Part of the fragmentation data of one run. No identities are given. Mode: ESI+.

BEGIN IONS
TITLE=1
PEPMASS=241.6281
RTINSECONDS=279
117.0750 21
158.0135 21
161.0515 19
163.1090 21
176.1160 22
180.1007 19
185.1023 21
192.1128 40
197.1470 19
210.1196 26
221.1178 22
230.1222 94
239.1254 100
239.2184 21
END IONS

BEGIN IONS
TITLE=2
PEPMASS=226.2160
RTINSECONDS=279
97.0663 5
123.0778 4
127.1064 5
134.0545 4
140.1384 4
143.9949 4
149.1263 4
153.1881 6
195.0722 5
201.9705 5
203.0936 5
205.1100 5
215.1488 5
226.2161 100
END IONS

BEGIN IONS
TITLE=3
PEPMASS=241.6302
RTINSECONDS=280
125.0973 18
184.2028 22
187.0166 19
197.0959 21
201.1182 19
213.1056 17
222.1207 22
222.8798 19
223.1616 18
227.0450 22
230.1270 34
231.1158 20
232.1051 23
239.1309 100
END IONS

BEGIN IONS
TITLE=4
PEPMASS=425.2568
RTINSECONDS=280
135.1141 33
208.0873 32
209.1209 36
226.2189 46
263.1591 35
270.2422 90
289.1534 41
322.1615 38
355.6698 32
359.2101 32
394.2148 39
403.1454 38
423.2371 58
425.2557 100
END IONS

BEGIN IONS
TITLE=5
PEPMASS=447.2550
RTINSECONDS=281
85.0246 26
125.0947 25
133.0640 100
231.1278 17
240.0922 17
241.1435 41
245.1394 43
259.1509 37
278.1490 19
411.2523 20
429.1940 23
429.2490 33
431.2444 17
444.9772 21
END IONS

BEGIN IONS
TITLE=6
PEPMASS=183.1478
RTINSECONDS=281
96.0545 63
97.0604 51
97.9968 59
113.9620 56
118.9428 70
123.1153 55
125.9868 92
128.9372 50
141.9561 49
143.9908 100
156.1424 61
158.9644 59
159.0822 66
162.0028 83
END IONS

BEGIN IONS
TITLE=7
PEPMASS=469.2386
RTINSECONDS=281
125.0639 48
146.0904 68
147.0989 48
193.1500 48
211.0917 50
239.1383 52
240.1661 52
261.1602 56
311.1954 48
406.2324 53
439.7593 71
449.3260 95
459.2466 59
469.2427 100
END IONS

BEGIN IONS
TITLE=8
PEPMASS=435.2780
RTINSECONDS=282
109.1002 61
155.1033 62
159.1148 63
193.1362 69
195.0388 59
229.1435 62
236.0893 74
273.1394 60
299.0392 68
314.1833 75
366.1225 71
399.2290 60
402.1998 61
433.2295 100
END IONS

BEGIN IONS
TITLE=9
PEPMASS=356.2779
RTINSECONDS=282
111.0167 18
123.1139 32
137.0958 22
140.1421 24
156.1077 21
160.0907 46
163.1013 21
175.1017 17
179.2319 19
184.1676 19
226.2128 71
258.1843 24
301.1916 20
356.2769 100
END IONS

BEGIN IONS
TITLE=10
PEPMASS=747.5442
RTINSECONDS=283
226.2155 100
226.2551 8
227.2196 24
240.2349 7
241.2391 6
270.2418 58
271.2415 13
335.3449 6
345.2737 92
346.2794 33
367.2636 7
401.2430 6
403.2776 27
404.2839 15
END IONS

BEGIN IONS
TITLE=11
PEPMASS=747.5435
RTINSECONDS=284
207.1044 11
217.1474 10
226.2141 100
227.2148 25
227.2512 11
270.2420 19
345.2727 72
346.2809 34
367.2525 18
368.2606 12
391.2081 9
400.1883 9
403.2828 52
423.1982 9
END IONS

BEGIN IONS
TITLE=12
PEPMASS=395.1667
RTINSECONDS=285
121.1039 6
171.1392 9
173.0768 5
226.2204 13
265.1039 5
267.1956 6
303.1336 6
305.1270 6
305.2624 5
317.2137 5
351.1329 7
359.2237 6
377.2580 5
395.1674 100
END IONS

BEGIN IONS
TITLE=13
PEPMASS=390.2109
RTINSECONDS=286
95.0499 45
142.0580 49
167.0344 58
173.0754 48
209.1064 48
225.1618 50
235.1342 45
249.1141 45
250.8396 55
317.8762 52
353.2892 45
363.1075 48
373.1808 100
388.2805 60
END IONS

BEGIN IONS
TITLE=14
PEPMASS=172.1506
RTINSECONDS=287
95.0790 8
101.0848 6
114.0900 12
122.0857 8
128.1065 37
129.0987 6
129.1160 6
140.1060 7
142.1223 38
144.0959 10
145.1047 6
156.1400 10
161.1247 6
172.1511 100
END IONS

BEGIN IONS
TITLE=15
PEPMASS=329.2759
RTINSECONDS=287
91.0464 11
113.0620 14
130.0842 9
211.0659 13
238.8711 8
240.2307 100
241.2345 26
242.2410 12
250.0816 11
309.1964 7
321.9725 14
324.2594 13
327.2301 12
329.2781 50
END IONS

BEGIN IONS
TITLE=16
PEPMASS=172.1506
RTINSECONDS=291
101.0787 15
104.0744 13
104.8587 10
122.0905 13
128.1084 46
129.0984 10
129.1044 11
140.1006 9
142.1225 47
150.0062 11
156.1366 14
169.1425 13
170.1471 11
172.1506 100
END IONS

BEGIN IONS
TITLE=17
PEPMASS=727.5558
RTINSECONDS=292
183.1694 3
184.1974 2
240.2314 100
241.2339 14
242.2368 3
343.2948 51
344.2977 15
381.2493 6
399.2576 2
727.5544 5
END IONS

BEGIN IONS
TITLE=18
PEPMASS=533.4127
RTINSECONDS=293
202.1118 16
240.2311 100
241.2294 33
243.1483 17
307.2712 20
337.2555 23
355.2476 21
362.2692 37
381.2389 53
382.2451 37
399.2527 36
455.2468 17
484.3013 20
533.4125 47
END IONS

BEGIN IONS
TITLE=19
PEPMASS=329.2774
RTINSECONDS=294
84.0807 46
97.1004 85
125.0596 68
125.0969 46
133.1023 73
145.0952 100
149.0641 57
189.1113 54
222.1090 46
240.2258 54
240.9957 48
266.8288 58
279.7030 48
327.2719 86
END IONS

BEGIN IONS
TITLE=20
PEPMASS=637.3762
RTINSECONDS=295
147.1158 15
209.1123 12
281.1509 12
309.2034 13
317.0298 12
398.1557 12
412.2930 14
485.2853 12
506.2779 14
567.3488 13
585.3640 13
599.3588 18
635.3327 18
637.3751 100
END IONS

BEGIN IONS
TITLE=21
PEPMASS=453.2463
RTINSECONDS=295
97.0644 28
135.1153 43
137.0586 36
253.0232 27
265.1493 28
291.2021 29
303.1090 29
316.1986 28
404.3477 32
407.1306 27
435.3311 29
451.2203 44
451.2748 63
453.2478 100
END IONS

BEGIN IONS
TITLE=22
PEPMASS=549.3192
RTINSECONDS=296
123.0382 61
171.0942 70
181.1399 58
202.9577 47
213.1126 68
236.9669 47
355.2102 56
373.2309 88
530.3057 55
531.3159 47
531.5166 53
546.3276 50
547.3497 66
549.3202 100
END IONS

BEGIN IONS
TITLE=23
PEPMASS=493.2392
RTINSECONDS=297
99.0387 33
133.0965 30
191.1084 35
223.1262 35
257.0868 36
276.1568 30
291.1241 31
307.2211 31
333.7021 32
392.1532 29
412.3151 37
416.2541 29
417.2811 36
493.2323 100
END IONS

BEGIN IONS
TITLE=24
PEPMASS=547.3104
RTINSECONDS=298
149.1310 51
151.1116 51
181.0836 51
194.1209 50
227.1274 58
252.0941 53
277.1745 56
281.0607 59
303.1058 54
325.9006 54
381.7010 60
507.6605 68
545.3173 100
545.3658 57
END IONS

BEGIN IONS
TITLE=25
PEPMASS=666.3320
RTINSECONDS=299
155.0690 40
156.0759 14
173.0782 14
199.0968 19
217.1052 62
218.1126 16
227.1318 11
433.2013 25
605.2796 25
606.2870 16
649.3051 100
650.3127 28
651.3010 16
666.3369 76
END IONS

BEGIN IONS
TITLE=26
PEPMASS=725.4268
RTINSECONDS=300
111.0502 30
186.0554 27
240.2308 25
245.2076 27
274.0795 26
383.1615 26
411.1110 25
439.2259 26
453.2596 30
479.2128 26
564.4261 25
707.3394 25
723.2225 85
725.4260 100
END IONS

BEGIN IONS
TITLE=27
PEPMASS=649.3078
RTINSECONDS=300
155.0709 49
173.0777 45
175.0623 21
189.1349 22
217.1049 37
247.0979 21
327.1533 21
389.1815 27
508.7321 21
549.3580 28
647.3098 23
647.3250 21
647.3419 21
649.3082 100
END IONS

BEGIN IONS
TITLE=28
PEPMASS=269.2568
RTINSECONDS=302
109.0960 4
151.0770 4
187.1362 5
191.1000 4
195.0721 6
195.8865 4
225.2335 11
228.1035 7
233.2238 5
240.2290 15
247.2258 4
253.2223 5
254.8889 4
269.2575 100
END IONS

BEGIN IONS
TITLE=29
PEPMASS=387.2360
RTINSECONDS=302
89.0609 8
99.0782 7
103.0488 11
107.0671 18
123.0844 7
154.9332 9
172.9422 7
190.9557 10
193.0561 7
296.2647 7
341.1257 28
342.1523 8
364.1491 10
387.2347 100
END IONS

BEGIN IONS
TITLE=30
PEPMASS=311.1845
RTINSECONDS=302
95.0860 71
99.0821 71
133.0987 65
155.1057 77
161.0968 62
163.1064 100
177.1277 64
183.1664 71
186.1503 62
201.1181 61
201.2366 71
237.0959 71
237.1239 96
238.2077 66
END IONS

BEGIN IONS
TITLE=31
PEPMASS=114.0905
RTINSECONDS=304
96.0797 10
114.0904 100
END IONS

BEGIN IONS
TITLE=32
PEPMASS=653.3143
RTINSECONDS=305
177.9477 39
190.9501 31
195.9620 35
213.9680 67
243.1650 30
305.1034 48
341.1277 100
342.1301 31
343.1195 43
359.1410 40
364.1426 60
382.1484 30
509.3263 35
607.2792 30
END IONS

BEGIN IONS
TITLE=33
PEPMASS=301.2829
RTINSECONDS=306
109.1024 4
123.9966 4
125.0992 4
155.1079 5
176.1207 4
179.0852 5
181.1115 4
183.1756 5
240.2306 100
241.2311 25
242.2355 6
283.1904 4
299.3053 7
301.2870 66
END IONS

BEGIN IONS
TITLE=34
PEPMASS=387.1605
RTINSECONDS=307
95.0826 23
119.9789 24
135.0828 32
136.9220 48
154.9348 24
172.9427 35
190.9503 37
209.0111 24
305.1119 25
341.1284 100
359.1429 61
360.1376 32
364.1455 25
382.1549 26
END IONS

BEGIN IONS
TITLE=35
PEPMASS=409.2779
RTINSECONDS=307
97.0974 55
99.0819 50
102.0622 48
121.0364 51
163.1060 50
164.1129 47
167.1034 50
195.1133 52
227.1463 50
291.1810 46
339.2510 48
390.2335 47
391.2495 58
407.2516 100
END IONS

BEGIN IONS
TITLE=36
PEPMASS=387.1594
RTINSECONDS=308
99.0483 16
116.0852 18
136.9206 16
137.1304 17
154.9297 35
172.9464 18
175.1144 24
190.9489 22
251.1477 16
305.1101 17
341.1284 100
359.1434 32
364.1452 31
371.7039 17
END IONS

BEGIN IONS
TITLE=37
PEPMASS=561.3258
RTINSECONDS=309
157.0823 51
171.0985 39
175.0949 45
213.1144 83
214.1174 42
227.1255 65
245.1350 53
246.1320 49
355.2070 73
369.2224 41
373.2242 100
401.2142 49
525.3188 55
543.3123 75
END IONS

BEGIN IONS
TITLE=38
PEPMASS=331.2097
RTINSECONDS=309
85.0997 59
120.9602 100
153.1362 49
162.1353 50
167.0650 59
189.1595 50
194.0487 50
199.1619 85
226.2216 55
234.1595 59
271.2193 52
289.1508 91
314.6869 70
329.2366 73
END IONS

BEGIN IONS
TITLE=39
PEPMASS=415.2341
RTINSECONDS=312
106.0753 20
114.0949 20
124.0919 21
125.1171 20
147.1131 24
183.1409 20
195.1315 28
251.1132 20
254.2458 19
289.9917 20
335.2770 100
336.2849 20
375.2706 19
399.2345 28
END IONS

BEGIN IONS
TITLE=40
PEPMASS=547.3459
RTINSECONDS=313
125.0952 35
143.1075 29
171.1053 34
189.1098 67
217.1456 47
245.1333 46
246.1391 35
357.2596 43
359.2394 37
369.2256 100
387.2349 56
388.2354 47
511.3220 49
529.3303 98
END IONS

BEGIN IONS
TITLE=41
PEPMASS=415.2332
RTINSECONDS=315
133.0806 33
151.1109 24
173.0608 24
175.0619 24
177.1179 24
195.1265 38
197.9979 23
229.2153 24
241.1370 33
268.2617 32
335.0899 22
335.2804 100
336.2794 46
336.3429 23
END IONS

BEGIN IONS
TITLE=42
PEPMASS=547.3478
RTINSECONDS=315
99.0444 55
128.0873 58
143.0808 52
151.1107 52
195.1078 71
200.0845 62
213.1179 64
213.1411 49
217.1442 52
259.2133 51
263.0972 55
335.2634 63
357.2556 100
526.3902 50
END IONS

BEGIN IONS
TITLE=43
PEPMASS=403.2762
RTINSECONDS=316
113.9618 15
125.1015 10
137.0770 11
227.1584 10
229.9539 10
270.2396 100
271.2475 29
272.2635 10
349.1460 10
357.0838 11
359.1371 10
360.7331 12
377.1452 12
389.2016 10
END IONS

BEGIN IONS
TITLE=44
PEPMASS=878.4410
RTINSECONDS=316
179.9386 28
190.9503 84
231.9805 48
311.1206 45
323.1240 37
329.1344 30
341.1271 100
342.1340 33
359.1422 29
382.1467 28
470.0913 28
525.2872 28
607.2901 34
875.5194 31
END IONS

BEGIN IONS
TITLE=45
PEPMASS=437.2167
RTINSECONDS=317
85.0648 14
105.0683 13
133.0870 14
157.0849 13
158.0531 13
165.1154 13
279.2387 14
336.2865 20
357.2603 100
357.3223 14
358.2630 21
386.1370 14
420.2659 15
435.2929 22
END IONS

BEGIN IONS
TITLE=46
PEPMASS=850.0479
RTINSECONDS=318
182.9877 14
187.1033 15
190.9460 13
237.9774 15
288.1533 14
306.1553 15
309.2064 19
431.9505 13
452.0325 13
660.8374 13
675.9938 15
807.9940 100
809.0082 13
850.0421 29
END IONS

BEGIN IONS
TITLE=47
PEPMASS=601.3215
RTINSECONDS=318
95.0575 49
122.0609 51
168.1099 49
190.1283 48
207.1412 47
225.1149 49
227.1299 94
228.1346 46
315.1315 49
371.2444 47
409.2224 47
583.3041 56
597.3029 49
598.3242 100
END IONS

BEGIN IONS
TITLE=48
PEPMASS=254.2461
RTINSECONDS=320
85.1125 56
95.0866 71
97.0799 60
111.0794 68
111.1129 64
137.1236 100
147.1080 66
147.1277 86
154.1218 71
182.1658 69
195.1029 56
196.2036 60
209.1120 57
227.0507 63
END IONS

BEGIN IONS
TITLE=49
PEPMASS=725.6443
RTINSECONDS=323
212.2356 8
230.2468 100
231.2503 18
242.1794 8
268.2659 10
291.1280 9
337.9905 9
357.2788 11
437.1937 23
459.4879 41
460.4941 18
461.4968 11
707.3885 8
723.3721 8
END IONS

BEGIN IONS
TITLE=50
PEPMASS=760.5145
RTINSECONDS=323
138.0708 44
148.8329 44
205.0506 57
227.1270 53
230.2476 47
231.1767 53
268.2624 100
309.2738 57
345.2691 50
371.3253 54
411.7530 49
415.2253 53
453.2521 61
614.7751 55
END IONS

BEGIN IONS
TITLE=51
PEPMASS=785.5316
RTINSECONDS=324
156.9287 6
230.2830 7
268.2627 100
268.3024 6
269.2642 21
269.3127 6
270.2672 6
322.0517 6
371.3271 49
371.3877 6
372.3337 19
393.3085 8
425.3445 6
546.3636 5
END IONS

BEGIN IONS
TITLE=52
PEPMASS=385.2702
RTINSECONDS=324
126.0792 7
155.0798 3
157.1013 4
175.1087 16
176.1064 3
185.0916 100
186.0948 12
203.1026 33
204.1038 5
268.2630 3
280.2628 5
281.2706 3
341.1270 3
385.2702 14
END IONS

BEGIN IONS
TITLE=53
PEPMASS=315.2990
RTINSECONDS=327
88.0852 15
109.0690 15
109.1022 25
125.0995 18
149.0568 14
150.0233 17
254.2451 77
255.2436 20
296.2115 13
297.2474 15
298.2732 24
299.1651 13
313.2396 14
315.2979 100
END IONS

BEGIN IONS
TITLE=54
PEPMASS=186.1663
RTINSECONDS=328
128.1066 29
129.1105 37
140.1053 37
142.1198 43
161.1170 32
163.1114 35
168.1409 35
170.1531 30
171.0975 40
182.1547 49
182.1847 38
183.0846 45
183.1627 37
186.1691 100
END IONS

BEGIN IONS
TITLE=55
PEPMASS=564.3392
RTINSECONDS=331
123.1152 17
225.1736 16
229.9234 16
245.1458 15
253.0292 15
253.2118 100
253.2548 17
254.2116 25
278.1488 16
333.1718 16
359.8807 17
467.3587 36
484.3822 24
485.3951 18
END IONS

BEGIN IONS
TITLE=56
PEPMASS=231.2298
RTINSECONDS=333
85.1034 53
112.9962 100
131.0857 47
170.1885 76
191.1383 12
215.2009 60
END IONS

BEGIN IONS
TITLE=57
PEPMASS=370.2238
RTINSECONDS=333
95.0868 3
97.1074 2
113.0956 2
127.1107 2
129.0048 3
211.2100 2
212.2050 2
254.2487 3
268.2637 100
269.2665 18
270.2670 4
327.2070 3
337.0474 2
345.1980 2
END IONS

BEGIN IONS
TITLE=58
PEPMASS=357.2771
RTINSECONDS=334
93.0703 16
95.0832 27
109.0946 14
150.1382 14
195.1343 27
203.1794 18
215.1840 29
216.1888 18
221.1476 21
235.1695 16
301.2271 18
321.2613 13
340.2570 22
357.2771 100
END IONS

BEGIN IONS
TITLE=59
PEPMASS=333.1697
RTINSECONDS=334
105.0329 8
106.0385 6
149.0583 100
150.0631 29
151.0677 6
165.1283 5
166.0082 6
172.1365 9
177.1117 5
253.2129 69
254.2189 7
267.0461 6
317.2044 5
331.1994 5
END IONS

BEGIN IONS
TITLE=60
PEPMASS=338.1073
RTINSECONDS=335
89.0617 9
139.0742 9
200.1521 10
245.1949 8
253.1081 10
266.9322 11
275.1596 11
279.2305 9
280.9438 9
291.1847 10
305.2065 9
315.7317 9
336.0115 8
338.1039 100
END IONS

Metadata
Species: Homo sapiens
MS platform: maXis
Sample: extract: ethanol-water (1:1); clinical group: healthy; material: skin swab, palm; method: C18 reverse phase, ESI positive, maXis Impact HD
Dataset: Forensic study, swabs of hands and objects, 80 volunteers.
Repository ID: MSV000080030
